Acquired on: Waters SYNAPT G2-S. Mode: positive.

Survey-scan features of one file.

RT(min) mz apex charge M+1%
18.53 321.8832 2.5e2 - -
18.53 441.2944 2.2e2 - -
18.61 407.8199 9.9e2 - -
18.61 301.8420 4.5e2 - -
18.61 429.2421 3.5e2 - -
18.61 462.7685 3.3e2 - -
18.61 560.2541 3.2e2 - -
18.61 217.8595 3.1e2 - -
18.61 635.1362 1.7e2 - -
18.61 498.9549 1.7e2 - -
18.67 136.0624 9.8e2 - -
18.67 438.8254 4.2e2 - -
18.67 269.9106 4.0e2 - -
18.67 407.7821 3.1e2 - -
18.67 291.8613 2.0e2 - -
18.67 408.8128 1.9e2 - -
18.67 333.8597 1.6e2 - -
18.75 308.8713 5.7e2 - -
18.75 403.8060 4.7e2 - -
18.75 417.7761 4.3e2 - -
18.75 314.8450 4.1e2 - -
18.75 409.8198 3.9e2 - -
18.75 463.7672 2.2e2 - -
18.75 554.7444 2.0e2 - -
18.75 483.7346 1.5e2 - -
18.81 403.8102 3.9e2 - -
18.81 507.7451 3.0e2 - -
18.81 445.8042 2.9e2 - -
18.81 262.9209 2.4e2 - -
18.81 451.7472 2.1e2 - -
18.86 401.8046 4.1e2 - -
18.86 381.8190 4.0e2 - -
18.86 356.8019 3.5e2 - -
18.86 389.8234 3.2e2 - -
18.86 459.7642 1.9e2 - -
18.94 240.8828 8.2e2 - -
18.94 289.8578 4.7e2 - -
18.94 439.7934 4.5e2 - -
18.94 469.7937 4.4e2 - -
18.94 477.7762 4.0e2 - -
